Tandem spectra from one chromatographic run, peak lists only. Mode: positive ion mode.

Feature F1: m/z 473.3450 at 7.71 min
283.2535: 86 / 286.9077: 152 / 342.4178: 87 / 397.3112: 133 / 399.3159: 522 / 400.3143: 133 / 401.3259: 86 / 437.3613: 132 / 441.2628: 70 / 441.3171: 907 / 442.3217: 240 / 443.3406: 138 / 471.3557: 272 / 473.3498: 1000

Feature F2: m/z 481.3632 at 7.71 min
99.1242: 100 / 176.1549: 116 / 181.1581: 80 / 225.1115: 181 / 239.1553: 232 / 334.7896: 94 / 342.8554: 97 / 364.1590: 93 / 383.0319: 140 / 395.2961: 107 / 439.1322: 75 / 461.3313: 76 / 479.3504: 82 / 481.3653: 1000

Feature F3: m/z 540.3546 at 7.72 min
95.0833: 273 / 239.1311: 231 / 265.2505: 229 / 282.2843: 273 / 311.3018: 279 / 341.3033: 229 / 365.2616: 225 / 399.2474: 252 / 418.3311: 243 / 530.3789: 234 / 537.0015: 240 / 537.3386: 264 / 538.8054: 282 / 540.3563: 1000

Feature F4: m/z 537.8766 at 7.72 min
80.9489: 1000 / 99.1176: 466 / 133.0663: 555 / 187.0039: 345 / 267.1236: 476 / 287.7027: 513 / 427.3021: 361 / 458.3218: 387 / 483.3070: 476 / 497.0634: 419 / 511.1398: 361 / 513.2251: 356 / 529.3865: 476 / 529.8538: 623

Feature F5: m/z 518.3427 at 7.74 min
97.1036: 203 / 245.1428: 562 / 254.1376: 211 / 309.2775: 275 / 310.2815: 230 / 312.2975: 273 / 339.9861: 206 / 453.0701: 195 / 503.4359: 273 / 515.3287: 190 / 515.3745: 259 / 515.4084: 219 / 516.3696: 334 / 518.3387: 1000

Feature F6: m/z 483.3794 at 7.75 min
133.0888: 54 / 143.1002: 59 / 144.0783: 49 / 191.1062: 38 / 193.8583: 35 / 207.1080: 51 / 227.1184: 41 / 261.1953: 40 / 333.1875: 41 / 400.9148: 41 / 416.2600: 32 / 481.3579: 231 / 481.4849: 39 / 483.3815: 1000

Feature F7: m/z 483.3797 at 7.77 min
127.0375: 32 / 194.1300: 24 / 221.1212: 35 / 241.1441: 24 / 243.8081: 26 / 257.7972: 28 / 284.2460: 30 / 308.1916: 35 / 368.8034: 25 / 439.8391: 51 / 452.2954: 37 / 481.3555: 628 / 481.5062: 27 / 483.3791: 1000

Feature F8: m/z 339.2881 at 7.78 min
101.0575: 50 / 181.0807: 142 / 270.0018: 227 / 279.9083: 199 / 337.1047: 917 / 339.2894: 1000

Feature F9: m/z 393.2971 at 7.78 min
149.0228: 110 / 171.0640: 114 / 183.1061: 100 / 227.2106: 84 / 253.0713: 121 / 261.2546: 121 / 289.0065: 53 / 325.2796: 69 / 374.8663: 65 / 389.1308: 48 / 391.3081: 63 / 393.2974: 1000

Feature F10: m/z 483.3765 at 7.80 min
97.1004: 47 / 195.0326: 39 / 225.0662: 42 / 239.2355: 35 / 307.1585: 42 / 365.3094: 44 / 366.8624: 46 / 387.1261: 36 / 406.8444: 38 / 480.3257: 57 / 480.3914: 39 / 481.3615: 502 / 481.8203: 40 / 483.3770: 1000

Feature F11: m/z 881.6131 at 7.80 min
161.1370: 90 / 193.0980: 73 / 404.7618: 65 / 417.0891: 69 / 437.2380: 69 / 579.4387: 86 / 588.1925: 61 / 670.1989: 63 / 785.5720: 127 / 877.4794: 63 / 878.4817: 91 / 879.5505: 72 / 879.6553: 91 / 881.6167: 1000

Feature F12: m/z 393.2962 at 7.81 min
89.0610: 203 / 111.1126: 92 / 161.0823: 186 / 189.1776: 164 / 190.0069: 60 / 206.9521: 143 / 279.1842: 28 / 279.3283: 121 / 280.1701: 156 / 298.1522: 217 / 368.7916: 90 / 369.8358: 83 / 391.3174: 158 / 393.2969: 1000

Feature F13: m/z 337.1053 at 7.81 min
222.1228: 136 / 235.1736: 91 / 275.2040: 79 / 279.1553: 108 / 319.2884: 91 / 330.0148: 84 / 337.1058: 1000

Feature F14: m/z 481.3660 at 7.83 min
82.0777: 84 / 101.0617: 141 / 109.0996: 233 / 141.0523: 84 / 181.0855: 138 / 240.9253: 92 / 285.1757: 66 / 332.1874: 105 / 367.2794: 90 / 397.3409: 80 / 398.3418: 73 / 462.2681: 72 / 479.3369: 86 / 481.3606: 1000

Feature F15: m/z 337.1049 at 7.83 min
131.0831: 52 / 192.9385: 261 / 240.9634: 132 / 278.9081: 170 / 299.8651: 130 / 312.2274: 41 / 337.1039: 1000

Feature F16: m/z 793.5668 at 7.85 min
123.0440: 108 / 184.0725: 196 / 374.8068: 91 / 495.3266: 101 / 566.3549: 100 / 575.3769: 134 / 601.3461: 105 / 612.6995: 186 / 632.4551: 99 / 640.9936: 96 / 749.4393: 140 / 753.9940: 95 / 771.4460: 88 / 793.5618: 1000

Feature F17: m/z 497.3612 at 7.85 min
162.9735: 224 / 184.8882: 148 / 205.1244: 131 / 224.1799: 188 / 235.2050: 172 / 311.1217: 165 / 376.2235: 132 / 381.2754: 998 / 423.2824: 238 / 439.6530: 156 / 475.0318: 159 / 495.3687: 1000 / 495.5656: 182 / 497.3660: 871

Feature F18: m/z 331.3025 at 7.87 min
131.0939: 229 / 147.0888: 292 / 167.1859: 194 / 252.8300: 130 / 253.2875: 258 / 272.8365: 142 / 288.1127: 224 / 295.2928: 275 / 313.2924: 302 / 314.2979: 130 / 329.1989: 216 / 329.2353: 194 / 331.3040: 1000

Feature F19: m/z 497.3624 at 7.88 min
103.0411: 167 / 140.0750: 203 / 201.1635: 162 / 227.2437: 232 / 228.1593: 225 / 291.1906: 139 / 337.2269: 143 / 381.2780: 459 / 397.1428: 145 / 397.2708: 147 / 472.0009: 160 / 495.3333: 171 / 495.3716: 411 / 497.3583: 1000

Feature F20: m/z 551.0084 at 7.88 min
140.0060: 184 / 159.1452: 190 / 187.1500: 254 / 297.2914: 179 / 321.9275: 181 / 385.2899: 175 / 401.0268: 204 / 467.9730: 238 / 527.9860: 292 / 537.0063: 415 / 537.4727: 256 / 538.0045: 304 / 549.3749: 1000 / 549.4890: 227

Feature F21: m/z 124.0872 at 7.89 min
95.0596: 34 / 124.0872: 1000

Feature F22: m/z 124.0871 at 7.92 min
107.0608: 47 / 124.0864: 1000

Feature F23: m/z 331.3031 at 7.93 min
117.0705: 192 / 121.0652: 173 / 123.0523: 129 / 167.1215: 188 / 191.0232: 124 / 218.8675: 135 / 248.1354: 108 / 284.8144: 146 / 313.2777: 135 / 314.2832: 207 / 329.1866: 243 / 329.2313: 127 / 331.3036: 1000

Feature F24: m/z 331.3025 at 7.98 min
98.9751: 491 / 117.0792: 1000 / 143.0693: 611 / 162.9022: 620 / 163.1131: 768 / 165.0923: 583 / 213.9751: 703 / 295.2788: 269 / 297.2595: 620 / 313.2969: 750 / 327.2752: 722 / 329.1923: 639 / 329.3098: 759

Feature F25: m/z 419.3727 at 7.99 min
85.1006: 625 / 111.1145: 393 / 113.1301: 585 / 127.1455: 362 / 129.0632: 442 / 169.1674: 348 / 170.1951: 455 / 227.2331: 1000 / 233.1719: 366 / 245.1871: 344 / 255.2649: 353 / 285.2816: 790 / 309.1216: 661 / 358.0925: 357

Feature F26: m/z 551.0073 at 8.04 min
288.7984: 170 / 411.3582: 183 / 420.7885: 194 / 441.9904: 194 / 458.8285: 210 / 469.3775: 205 / 527.9909: 263 / 536.9987: 1000 / 537.9929: 364 / 538.5101: 181 / 539.0007: 194 / 548.4102: 181 / 549.3605: 260 / 549.4700: 205

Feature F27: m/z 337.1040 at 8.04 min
197.0928: 149 / 216.0845: 41 / 219.2104: 130 / 229.1626: 52 / 241.0218: 25 / 271.1169: 145 / 279.1943: 95 / 281.2640: 120 / 300.2691: 96 / 318.2077: 113 / 319.2880: 144 / 335.2504: 113 / 337.1013: 1000

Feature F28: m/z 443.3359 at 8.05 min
162.0644: 171 / 184.8853: 145 / 191.1756: 112 / 194.9803: 143 / 201.1652: 196 / 226.9507: 106 / 251.0563: 159 / 342.2775: 136 / 370.3061: 252 / 411.3082: 666 / 419.0630: 132 / 441.2881: 130 / 441.3563: 271 / 443.3370: 1000

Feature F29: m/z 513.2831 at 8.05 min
109.1008: 77 / 118.1001: 89 / 184.8904: 100 / 197.0477: 65 / 241.0386: 99 / 265.2534: 59 / 305.1599: 93 / 335.2825: 47 / 393.3327: 94 / 394.3319: 55 / 442.3313: 64 / 497.3922: 62 / 511.3994: 76 / 513.2858: 1000

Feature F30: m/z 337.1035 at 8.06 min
319.1778: 58 / 337.1005: 1000

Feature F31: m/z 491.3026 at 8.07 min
85.9479: 103 / 132.9865: 70 / 233.0761: 90 / 248.7912: 65 / 277.0895: 68 / 311.2875: 70 / 337.7938: 76 / 338.9340: 70 / 407.7395: 81 / 411.3429: 1000 / 412.3415: 212 / 458.8025: 78 / 473.3611: 86 / 489.3102: 82

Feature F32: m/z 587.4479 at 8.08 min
117.0881: 34 / 173.1245: 27 / 193.1227: 36 / 205.1967: 30 / 272.8939: 31 / 345.2361: 34 / 366.6784: 25 / 507.4151: 27 / 526.4390: 35 / 567.4443: 41 / 583.3329: 59 / 585.4059: 39 / 585.4757: 30 / 587.4481: 1000

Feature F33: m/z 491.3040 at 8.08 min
189.0042: 96 / 191.1087: 103 / 350.9049: 104 / 363.2819: 168 / 393.3499: 92 / 411.3423: 1000 / 412.3475: 466 / 413.2849: 103 / 454.2660: 87 / 465.8588: 111 / 473.3316: 139 / 488.3551: 81 / 489.3145: 77 / 491.3033: 75

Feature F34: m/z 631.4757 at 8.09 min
216.1427: 71 / 243.0723: 84 / 271.0146: 141 / 284.8784: 75 / 353.2949: 93 / 411.1509: 92 / 433.0114: 100 / 513.2908: 96 / 529.7575: 77 / 564.3674: 84 / 613.3418: 106 / 628.4506: 72 / 629.4280: 129 / 631.4760: 1000

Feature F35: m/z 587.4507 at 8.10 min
133.0835: 48 / 177.1154: 49 / 233.1684: 39 / 280.2730: 47 / 295.2450: 38 / 312.2505: 34 / 361.7604: 50 / 387.7765: 35 / 441.3396: 37 / 467.3786: 52 / 483.3576: 42 / 585.1973: 33 / 585.4219: 36 / 587.4504: 1000

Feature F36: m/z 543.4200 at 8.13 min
85.1038: 40 / 101.0658: 56 / 173.0260: 46 / 190.9030: 41 / 302.8139: 45 / 463.3958: 53 / 465.4739: 28 / 480.7622: 39 / 507.3614: 31 / 507.8726: 31 / 509.3815: 45 / 529.6851: 39 / 541.4052: 55 / 543.4224: 1000

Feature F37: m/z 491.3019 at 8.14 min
266.1394: 131 / 323.0966: 169 / 391.3642: 131 / 393.3319: 296 / 394.7549: 124 / 395.0605: 224 / 400.2368: 220 / 411.3431: 1000 / 414.3514: 136 / 453.3128: 200 / 477.2957: 141 / 477.4110: 122 / 488.8252: 286 / 489.3004: 234

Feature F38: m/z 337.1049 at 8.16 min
175.1205: 165 / 248.1663: 166 / 249.1503: 113 / 296.1082: 99 / 303.2968: 123 / 334.9654: 103 / 337.1014: 1000

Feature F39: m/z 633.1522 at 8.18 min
124.1205: 80 / 175.1322: 88 / 333.1876: 80 / 357.0645: 69 / 372.1199: 83 / 373.1062: 109 / 423.3365: 77 / 431.0974: 71 / 447.1098: 72 / 535.1731: 69 / 559.4031: 80 / 631.3483: 532 / 631.4711: 1000 / 633.1471: 882

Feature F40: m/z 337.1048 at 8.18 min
279.0485: 22 / 318.9982: 105 / 335.2216: 97 / 337.1032: 1000

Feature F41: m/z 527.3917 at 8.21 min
155.1123: 131 / 155.1794: 143 / 174.1361: 115 / 190.9021: 154 / 227.1315: 154 / 275.1623: 117 / 349.7206: 168 / 367.2479: 131 / 369.3106: 149 / 451.3102: 133 / 469.3763: 124 / 508.3060: 142 / 511.4015: 156 / 527.3840: 1000

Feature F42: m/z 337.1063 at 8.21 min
134.0200: 149 / 214.9810: 37 / 319.2931: 218 / 335.2159: 101 / 335.3467: 173 / 337.1058: 1000

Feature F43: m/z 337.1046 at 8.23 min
97.0061: 193 / 200.9272: 150 / 234.0739: 35 / 321.1545: 121 / 321.3161: 204 / 335.1729: 145 / 337.1034: 1000

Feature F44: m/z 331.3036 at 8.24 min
95.0193: 249 / 151.8652: 94 / 163.9045: 143 / 171.9757: 120 / 218.8639: 105 / 240.2389: 109 / 273.2290: 147 / 282.2005: 164 / 284.8120: 274 / 295.2910: 172 / 313.3003: 241 / 314.2997: 253 / 329.2396: 140 / 331.3042: 1000

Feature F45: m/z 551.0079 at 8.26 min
188.0999: 141 / 480.9896: 369 / 509.9861: 190 / 527.9937: 352 / 528.4894: 182 / 529.4860: 164 / 537.0049: 1000 / 537.4875: 405 / 537.9979: 329 / 538.4977: 144 / 539.5175: 151 / 539.9971: 172 / 540.4898: 260 / 549.3490: 177

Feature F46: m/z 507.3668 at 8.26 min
133.0822: 175 / 133.9741: 118 / 223.0909: 130 / 258.9618: 159 / 260.0533: 155 / 325.8049: 165 / 338.8381: 90 / 368.7950: 135 / 382.7855: 129 / 389.7285: 147 / 489.8057: 161 / 505.3517: 398 / 505.3938: 143 / 507.3651: 1000

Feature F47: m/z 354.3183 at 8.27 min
185.2068: 253 / 313.2906: 31 / 331.3020: 1000 / 332.3210: 153 / 333.3073: 153 / 335.1075: 144 / 338.3602: 281 / 349.2319: 142 / 350.7369: 31 / 354.3146: 453

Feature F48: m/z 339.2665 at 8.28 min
191.0676: 399 / 225.2203: 331 / 319.8869: 210 / 320.8557: 185 / 323.2869: 60 / 337.1108: 1000

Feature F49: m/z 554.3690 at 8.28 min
89.0597: 946 / 109.1044: 643 / 141.1619: 545 / 167.9429: 902 / 232.1199: 750 / 271.0864: 536 / 289.1582: 518 / 320.9204: 1000 / 539.9957: 706 / 544.8937: 661 / 551.3649: 866 / 551.3962: 589 / 551.4421: 536 / 552.1936: 643

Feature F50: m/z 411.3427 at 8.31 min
173.1532: 21 / 197.1276: 37 / 225.0222: 10 / 226.2132: 26 / 278.9019: 24 / 284.8409: 17 / 296.1271: 23 / 301.1409: 27 / 371.2889: 14 / 387.8912: 26 / 392.2273: 26 / 411.3424: 1000

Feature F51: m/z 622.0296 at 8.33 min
135.0820: 103 / 140.0698: 108 / 233.0803: 124 / 233.1808: 103 / 249.1692: 100 / 268.9228: 105 / 311.2898: 89 / 312.9474: 119 / 331.9612: 114 / 373.9712: 83 / 413.2631: 98 / 493.9906: 92 / 620.2198: 127 / 622.0267: 1000

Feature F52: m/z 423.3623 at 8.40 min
109.1016: 302 / 177.1227: 264 / 177.1675: 264 / 192.1461: 264 / 209.1384: 306 / 219.1720: 362 / 317.2861: 283 / 327.2702: 483 / 328.2719: 841 / 339.2851: 358 / 356.8041: 272 / 397.4137: 468 / 421.3334: 377 / 423.3637: 1000

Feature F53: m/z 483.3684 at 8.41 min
169.0488: 314 / 225.8970: 309 / 229.1507: 386 / 289.2050: 373 / 316.8470: 305 / 341.2752: 419 / 344.2179: 309 / 383.2791: 1000 / 383.3222: 360 / 384.2821: 475 / 394.2632: 314 / 418.8335: 475 / 464.3855: 386 / 465.3557: 318

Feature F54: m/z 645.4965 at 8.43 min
98.9825: 575 / 143.1156: 795 / 179.1167: 929 / 211.2402: 874 / 271.0190: 575 / 282.3306: 756 / 286.2785: 740 / 444.7136: 567 / 471.8001: 803 / 487.3400: 1000 / 615.3494: 764 / 615.4163: 536 / 617.5898: 591 / 643.4742: 795

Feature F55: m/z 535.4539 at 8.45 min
119.0939: 462 / 197.2227: 442 / 205.1467: 141 / 263.1397: 357 / 282.2787: 1000 / 292.1470: 322 / 370.9027: 332 / 408.9925: 437 / 431.8852: 246 / 444.7555: 337 / 455.3713: 628 / 456.3964: 502 / 532.3724: 312 / 533.3828: 347

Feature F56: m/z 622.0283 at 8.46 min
133.0814: 125 / 176.1436: 153 / 206.1299: 117 / 239.1484: 125 / 265.9361: 110 / 284.8150: 170 / 290.9327: 131 / 333.9497: 132 / 413.9972: 117 / 482.3759: 127 / 573.4609: 130 / 575.3456: 119 / 619.4326: 213 / 622.0250: 1000

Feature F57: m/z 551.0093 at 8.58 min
115.9609: 246 / 117.9568: 107 / 158.9672: 100 / 166.0659: 97 / 204.9737: 88 / 218.8824: 86 / 293.1682: 88 / 295.2716: 94 / 386.2493: 116 / 389.1770: 88 / 453.9527: 91 / 469.3817: 1000 / 470.3812: 204 / 549.4110: 114

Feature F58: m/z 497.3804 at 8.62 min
80.9471: 80 / 111.1157: 103 / 186.0493: 88 / 213.1448: 94 / 226.9496: 86 / 261.1815: 100 / 355.2801: 351 / 356.2849: 128 / 395.3593: 82 / 397.2927: 449 / 398.2965: 307 / 465.3482: 76 / 479.3636: 128 / 497.3849: 1000

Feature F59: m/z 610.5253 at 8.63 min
99.1146: 370 / 162.9142: 430 / 175.1340: 336 / 177.1189: 366 / 227.2394: 381 / 280.2630: 419 / 282.8281: 336 / 296.8681: 332 / 355.2980: 336 / 371.2383: 472 / 561.7221: 411 / 593.4993: 600 / 593.5566: 344 / 610.5229: 1000

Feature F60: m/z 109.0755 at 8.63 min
109.0756: 1000 / 109.2685: 51

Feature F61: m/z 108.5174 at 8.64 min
99.5121: 1000 / 100.5089: 935

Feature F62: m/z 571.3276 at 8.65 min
90.9734: 67 / 186.0209: 76 / 249.0433: 64 / 265.2478: 101 / 283.2675: 76 / 295.1379: 79 / 333.1780: 84 / 419.2601: 85 / 451.3738: 322 / 536.9814: 71 / 537.9941: 73 / 539.5169: 100 / 553.3789: 88 / 571.3268: 1000

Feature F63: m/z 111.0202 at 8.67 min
93.1030: 157 / 98.0056: 984 / 100.0159: 764 / 101.0114: 1000

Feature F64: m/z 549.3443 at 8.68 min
90.9762: 76 / 202.1195: 95 / 241.0852: 94 / 275.1619: 65 / 286.8264: 66 / 306.8262: 58 / 324.1619: 59 / 469.3846: 1000 / 470.3908: 226 / 471.3846: 144 / 528.9948: 119 / 536.9966: 107 / 537.5113: 83 / 539.6716: 78

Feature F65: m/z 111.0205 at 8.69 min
97.0079: 1000

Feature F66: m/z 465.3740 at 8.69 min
165.0911: 684 / 172.1094: 1000 / 189.1698: 555 / 285.8052: 564 / 299.0882: 178 / 305.0179: 792 / 337.1769: 456 / 356.0471: 693 / 463.3363: 515

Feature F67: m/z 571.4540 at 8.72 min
191.0211: 30 / 213.1459: 31 / 227.8962: 23 / 239.0919: 37 / 242.8421: 26 / 270.0832: 33 / 277.1798: 29 / 317.1746: 30 / 528.0010: 29 / 536.9883: 25 / 540.0074: 34 / 568.5873: 33 / 569.4675: 32 / 571.4535: 1000

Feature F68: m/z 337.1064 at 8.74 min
151.0889: 151 / 172.1400: 185 / 290.8512: 102 / 293.3147: 137 / 335.1912: 167 / 335.2187: 295 / 337.1029: 1000

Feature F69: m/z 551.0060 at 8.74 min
128.9486: 626 / 176.0077: 773 / 184.8837: 659 / 238.9565: 659 / 265.1807: 586 / 282.2835: 797 / 283.2621: 642 / 347.8559: 602 / 436.3734: 675 / 438.4281: 838 / 514.3854: 586 / 520.7762: 707 / 537.0082: 1000 / 538.0036: 724

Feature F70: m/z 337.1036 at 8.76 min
148.9571: 72 / 170.1501: 60 / 171.0661: 100 / 173.1270: 121 / 213.1156: 69 / 235.2532: 20 / 254.2713: 18 / 277.1679: 82 / 318.2962: 101 / 337.1069: 1000

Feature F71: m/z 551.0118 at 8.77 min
95.0868: 477 / 117.9611: 559 / 176.9975: 396 / 195.1247: 436 / 250.9141: 359 / 321.9187: 323 / 353.2236: 318 / 376.9189: 327 / 391.7389: 459 / 447.2838: 373 / 528.4979: 391 / 536.9977: 1000 / 537.5090: 446 / 539.5033: 364

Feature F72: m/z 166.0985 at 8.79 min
124.0816: 1000

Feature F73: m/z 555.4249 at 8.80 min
190.8996: 148 / 217.1585: 143 / 285.2805: 152 / 299.1551: 154 / 352.8005: 171 / 368.1959: 148 / 391.9276: 146 / 413.3334: 214 / 453.2891: 202 / 455.3340: 1000 / 456.3413: 189 / 539.0132: 160 / 553.4318: 520 / 555.4230: 734

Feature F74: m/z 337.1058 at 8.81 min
151.0975: 98 / 240.0170: 70 / 267.0523: 61 / 335.2121: 65 / 337.1021: 1000

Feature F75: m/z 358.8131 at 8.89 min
147.0516: 209 / 162.9224: 194 / 190.9007: 1000 / 218.0213: 298 / 329.1473: 327

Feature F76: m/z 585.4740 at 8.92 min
194.0159: 21 / 249.1425: 34 / 287.2246: 28 / 291.1937: 31 / 368.1609: 18 / 417.3888: 18 / 417.9754: 16 / 543.9792: 21 / 565.5201: 23 / 566.4952: 39 / 582.3925: 19 / 582.4958: 15 / 583.5010: 16 / 585.4739: 1000

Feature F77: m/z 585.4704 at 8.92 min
80.9457: 14 / 101.0953: 11 / 248.8591: 11 / 253.1426: 11 / 267.8777: 16 / 281.3082: 14 / 299.1581: 14 / 320.1133: 10 / 386.2511: 9 / 395.1815: 10 / 531.0009: 10 / 583.2328: 10 / 583.4760: 15 / 585.4688: 1000

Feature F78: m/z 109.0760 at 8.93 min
100.5110: 296 / 109.0753: 1000

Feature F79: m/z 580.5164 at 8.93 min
117.0901: 171 / 127.0712: 194 / 177.1479: 183 / 197.2296: 283 / 256.1147: 192 / 280.2650: 258 / 286.0799: 180 / 313.2973: 187 / 314.3018: 189 / 371.3470: 224 / 563.4917: 665 / 564.4944: 233 / 578.9820: 219 / 580.5200: 1000

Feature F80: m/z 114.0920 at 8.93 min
114.0261: 43 / 114.0552: 143 / 114.0923: 1000 / 114.1220: 184

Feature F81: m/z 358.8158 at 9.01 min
116.0664: 603 / 125.1021: 81 / 190.9014: 1000 / 209.1321: 184 / 322.7141: 118 / 357.2259: 368 / 357.2581: 456 / 357.2941: 868

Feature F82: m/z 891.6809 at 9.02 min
101.0943: 80 / 115.1112: 62 / 117.0899: 44 / 118.0944: 39 / 173.1615: 41 / 233.1773: 74 / 255.1581: 48 / 389.2715: 42 / 406.7442: 39 / 475.2819: 46 / 546.3627: 75 / 777.5782: 40 / 889.6722: 53 / 891.6722: 1000

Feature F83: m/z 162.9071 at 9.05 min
105.9511: 649 / 114.9546: 519 / 135.0514: 208 / 162.9100: 1000

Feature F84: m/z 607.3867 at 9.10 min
81.0297: 66 / 107.9685: 66 / 151.0941: 59 / 226.0056: 43 / 368.7955: 46 / 442.8997: 53 / 462.2268: 48 / 509.4027: 53 / 527.4279: 1000 / 528.4250: 149 / 529.4290: 48 / 604.5105: 120 / 604.5648: 57 / 604.9893: 42

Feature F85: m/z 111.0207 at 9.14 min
88.0034: 1000

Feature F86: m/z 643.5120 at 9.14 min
233.1868: 53 / 371.1055: 73 / 410.3365: 49 / 411.3824: 40 / 416.2479: 61 / 435.3289: 77 / 476.8909: 37 / 549.5107: 72 / 586.6570: 47 / 638.7685: 59 / 639.7031: 52 / 640.4005: 70 / 641.5426: 83 / 643.5084: 1000

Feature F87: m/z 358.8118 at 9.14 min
90.9751: 629 / 164.0771: 506 / 188.9116: 294 / 190.9027: 1000 / 209.9125: 506 / 223.1259: 629 / 313.2014: 253 / 356.2841: 376 / 357.1944: 265 / 357.2868: 394

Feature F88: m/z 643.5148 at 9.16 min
117.0916: 283 / 124.0955: 142 / 215.1487: 267 / 233.1825: 137 / 239.0736: 150 / 279.2310: 219 / 306.2076: 161 / 337.3856: 140 / 361.0317: 163 / 449.3557: 131 / 464.2487: 179 / 575.4683: 190 / 641.5260: 167 / 643.5165: 1000

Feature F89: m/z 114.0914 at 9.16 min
113.0700: 235 / 114.0676: 284 / 114.0930: 1000

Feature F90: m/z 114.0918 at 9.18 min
96.9497: 27 / 114.0898: 1000

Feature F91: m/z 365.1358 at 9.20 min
156.9402: 194 / 158.9625: 196 / 200.9215: 157 / 214.1313: 131 / 338.3430: 152 / 343.1859: 171 / 347.3193: 92 / 363.2459: 117 / 365.1367: 1000

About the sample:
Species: Homo sapiens
Acquired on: maXis
Study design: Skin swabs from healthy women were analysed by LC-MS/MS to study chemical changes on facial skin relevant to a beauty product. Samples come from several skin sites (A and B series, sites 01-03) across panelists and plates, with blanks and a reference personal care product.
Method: C18 reverse phase, ESI positive, maXis
Material: facial skin swab
Clinical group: healthy
Extract: ethanol-water 1:1
Study: Shiseido skin samples
MassIVE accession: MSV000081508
